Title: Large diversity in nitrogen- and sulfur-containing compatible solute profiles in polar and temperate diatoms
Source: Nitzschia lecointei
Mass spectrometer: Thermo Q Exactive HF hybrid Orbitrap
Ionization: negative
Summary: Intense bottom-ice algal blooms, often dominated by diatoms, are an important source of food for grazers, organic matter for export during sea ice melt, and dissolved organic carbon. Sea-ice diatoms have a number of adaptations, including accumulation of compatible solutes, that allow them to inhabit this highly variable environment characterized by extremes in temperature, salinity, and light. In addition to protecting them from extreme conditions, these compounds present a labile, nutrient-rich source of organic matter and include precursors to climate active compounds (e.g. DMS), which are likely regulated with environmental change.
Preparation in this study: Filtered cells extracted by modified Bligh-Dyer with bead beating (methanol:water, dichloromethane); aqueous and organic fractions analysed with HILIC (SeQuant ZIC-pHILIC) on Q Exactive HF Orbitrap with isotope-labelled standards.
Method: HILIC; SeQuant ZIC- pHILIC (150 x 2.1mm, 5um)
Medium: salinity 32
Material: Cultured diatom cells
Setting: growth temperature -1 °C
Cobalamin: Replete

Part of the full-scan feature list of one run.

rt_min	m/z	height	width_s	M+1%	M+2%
15.92	159.067	7.0e5	15	-	-
15.92	118.040	6.9e5	17	-	-
15.92	107.024	6.8e5	4	-	-
15.92	124.051	6.5e5	11	-	-
15.92	110.035	6.5e5	4	-	-
15.92	95.024	6.1e5	5	-	-
15.92	171.067	6.1e5	17	-	-
15.92	175.062	5.4e5	13	-	-
15.92	186.078	5.3e5	6	-	-
15.92	147.067	4.7e5	6	-	-
15.92	149.046	4.4e5	5	-	-
15.92	111.055	4.3e5	8	-	-
15.92	177.078	3.9e5	7	-	-
15.92	111.019	3.8e5	8	-	-
15.92	202.073	3.6e5	5	-	-
15.92	161.046	3.6e5	8	-	-
15.92	160.051	3.5e5	7	-	-
15.92	137.035	3.4e5	7	-	-
15.92	96.008	3.3e5	6	-	-
15.92	187.062	3.3e5	14	-	-
15.92	97.040	3.1e5	6	-	-
15.92	116.024	2.9e5	17	-	-
15.92	173.083	2.8e5	12	-	-
15.92	164.046	2.7e5	12	-	-
15.92	133.040	2.2e5	24	-	-
15.92	88.003	2.2e5	34	-	-
15.92	140.046	2.1e5	14	-	-
15.92	201.078	1.9e5	15	-	-
15.92	152.046	1.9e5	8	-	-
15.92	174.067	1.9e5	12	-	-
15.92	119.060	1.3e5	14	-	-
15.92	203.093	1.0e5	4	-	-
15.94	227.491	2.0e5	8	-	-
15.94	72.008	1.2e5	8	-	-
15.94	206.163	8.0e4	5	-	-
15.95	61.027	3.2e5	27	-	-
15.98	337.907	1.6e5	52	-	-
16.00	115.075	1.2e5	8	-	-
16.00	107.037	1.1e5	10	-	-
16.03	61.115	6.7e5	10	-	-
16.05	112.998	1.2e5	17	-	-
16.05	115.003	8.2e4	17	-	-
16.06	60.869	6.6e5	13	-	-
16.06	237.125	1.3e5	35	-	-
16.08	91.021	1.7e5	10	-	-
16.08	171.012	1.6e5	23	-	-
16.08	101.060	1.3e5	17	-	-
16.09	60.974	1.3e5	7	-	-
16.11	227.494	2.1e5	23	-	-
16.13	227.489	1.5e5	12	-	-
16.16	60.957	2.4e5	15	-	-
16.16	143.107	1.6e5	43	-	-
16.16	123.901	1.1e5	26	-	-
16.16	213.087	1.1e5	8	-	-
16.17	131.082	1.5e5	47	-	-
16.19	87.019	1.2e5	10	-	-
16.22	141.001	1.3e5	15	-	-
16.24	65.997	6.5e5	4	-	-
16.24	60.967	5.8e5	5	-	-
16.24	107.024	5.3e5	6	-	-
16.24	108.019	5.1e5	4	-	-
16.24	175.062	4.6e5	15	-	-
16.24	86.024	4.5e5	10	-	-
16.24	124.051	3.9e5	7	-	-
16.24	137.035	3.4e5	5	-	-
16.24	152.046	2.5e5	32	-	-
16.24	139.050	2.4e5	8	-	-
16.24	150.030	2.0e5	12	-	-
16.24	67.029	2.0e5	6	-	-
16.24	120.019	1.7e5	7	-	-
16.24	113.035	1.5e5	42	-	-
16.24	114.935	1.5e5	85	-	-
16.24	164.046	1.5e5	7	-	-
16.24	123.019	1.5e5	7	-	-
16.24	178.062	1.3e5	9	-	-
16.24	165.078	1.3e5	8	-	-
16.24	228.089	1.1e5	8	-	-
16.25	210.078	1.3e5	7	-	-
16.25	115.075	1.2e5	16	-	-
16.27	60.979	2.6e5	51	-	-
16.28	173.083	1.6e5	18	-	-
16.28	89.013	1.3e5	8	-	-
16.28	89.023	1.1e5	7	-	-
16.28	203.094	1.0e5	8	-	-
16.31	60.967	6.4e5	9	-	-
16.31	61.115	6.3e5	16	-	-
16.31	61.017	3.8e5	18	-	-
16.31	61.027	2.9e5	13	-	-
16.31	61.010	1.5e5	13	-	-
16.33	93.008	3.5e5	19	-	-
16.33	184.062	1.6e5	16	-	-
16.33	72.008	1.1e5	14	-	-
16.33	238.949	9.8e4	8	-	-
16.38	60.957	2.8e5	20	-	-
16.38	73.028	1.3e5	16	-	-
16.39	90.009	6.0e5	9	-	-
16.39	159.067	5.9e5	11	-	-
16.39	133.051	5.5e5	21	-	-
16.39	146.072	4.6e5	7	-	-
16.39	189.078	4.5e5	8	-	-
